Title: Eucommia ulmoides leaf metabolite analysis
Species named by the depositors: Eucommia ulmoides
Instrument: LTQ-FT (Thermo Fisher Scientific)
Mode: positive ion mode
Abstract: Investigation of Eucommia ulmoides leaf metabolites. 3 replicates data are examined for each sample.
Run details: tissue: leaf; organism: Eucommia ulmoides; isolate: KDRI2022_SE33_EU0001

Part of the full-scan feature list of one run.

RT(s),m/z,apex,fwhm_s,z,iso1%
2373,235.183,1.6e4,11,-,-
2373,966.529,1.3e4,15,1,47
2374,487.215,7.0e4,9,-,-
2374,482.260,6.3e4,11,1,25
2374,699.357,4.7e4,16,1,26
2374,465.233,4.1e4,7,1,22
2374,1194.585,3.0e4,12,1,62
2374,694.402,2.4e4,14,1,36
2374,469.354,2.3e4,44,-,-
2385,540.947,1.9e4,67,-,-
2389,380.033,4.4e4,8,-,-
2395,1210.580,5.6e4,11,1,52
2397,957.469,4.4e4,16,1,46
2397,609.294,2.3e4,80,-,-
2397,809.431,2.1e4,13,-,-
2397,843.456,1.7e4,77,-,-
2397,804.475,1.6e4,11,1,56
2398,380.032,5.1e4,67,-,-
2398,952.513,4.8e4,16,1,41
2398,725.337,4.7e4,11,1,36
2398,810.373,3.5e4,276,2,82
2398,610.260,2.4e4,417,-,-
2398,767.420,2.3e4,13,-,-
2398,311.995,2.1e4,23,-,-
2398,307.994,1.8e4,291,-,-
2400,1192.570,6.5e4,15,1,59
2400,683.326,5.7e4,10,1,31
2400,720.381,5.1e4,8,1,39
2400,678.371,4.5e4,10,1,30
2400,376.029,4.0e4,108,-,-
2400,810.400,3.5e4,332,-,-
2400,378.025,3.2e4,212,-,-
2400,469.354,2.6e4,53,-,-
2400,610.275,1.8e4,15,-,-
2402,625.322,1.4e4,13,-,-
2403,308.001,6.4e4,16,-,-
2405,810.902,3.4e4,352,1,27
2405,806.455,2.1e4,8,1,38
2405,611.288,1.9e4,64,-,-
2406,867.400,2.0e4,12,1,40
2406,681.334,1.8e4,6,-,-
2406,271.188,1.4e4,40,-,-
2406,381.036,1.4e4,15,-,-
2408,862.445,2.1e4,12,1,43
2410,309.999,3.4e4,12,-,-
2410,349.159,1.4e4,13,-,-
2415,1210.580,3.5e4,12,1,66
2415,681.316,3.5e4,18,1,30
2415,681.335,2.9e4,14,1,34
2415,676.360,2.2e4,20,1,47
2415,610.275,1.3e4,22,-,-
2417,553.299,4.2e4,9,-,-
2417,513.306,3.5e4,9,-,-
2417,641.354,3.1e4,23,1,24
2417,548.343,1.8e4,9,-,-
2420,968.508,4.8e4,15,1,41
2420,973.464,3.5e4,13,1,55
2420,1102.701,1.3e4,414,-,-
2422,713.373,6.2e4,20,1,26
2422,708.418,2.9e4,22,1,45
2422,1052.602,2.7e4,20,1,58
2422,1254.597,1.5e4,10,1,83
2423,235.178,5.1e4,193,-,-
2426,1057.558,2.1e4,19,1,59
2426,671.328,1.7e4,15,-,-
2428,688.355,1.5e4,8,1,35
2430,787.412,1.5e4,22,1,45
2431,822.433,2.3e4,22,1,62
2431,840.461,2.1e4,24,1,57
2431,827.359,1.9e4,22,1,49
2431,607.348,1.5e4,20,1,29
2433,769.402,6.3e4,20,1,41
2433,822.404,2.4e4,20,-,-
2433,827.388,2.0e4,19,1,53
2435,845.416,1.7e4,20,1,47
2435,635.343,1.5e4,14,-,-
2440,653.354,7.9e4,14,1,42
2440,693.314,2.3e4,16,1,39
2440,379.039,2.3e4,39,-,-
2440,1119.728,1.9e4,198,-,-
2440,529.301,1.9e4,17,1,28
2440,693.334,1.9e4,14,1,48
2440,688.380,1.7e4,14,1,38
2440,939.458,1.6e4,14,1,40
2440,511.291,1.4e4,9,-,-
2440,491.301,1.3e4,16,1,41
2442,564.339,6.9e4,9,1,31
2442,308.001,5.9e4,36,1,10
2442,569.294,5.5e4,9,1,30
2442,729.368,3.3e4,22,1,44
2442,724.413,3.2e4,16,1,36
2442,710.397,2.7e4,13,1,26
2442,688.358,2.1e4,16,-,-
2442,715.353,2.0e4,17,-,-
2442,311.995,1.8e4,53,-,-
2444,639.338,7.6e4,22,-,-
2444,725.373,3.4e4,16,1,35
2444,661.321,2.1e4,8,-,-
2444,720.418,1.8e4,16,1,48
2444,671.328,1.8e4,10,1,37
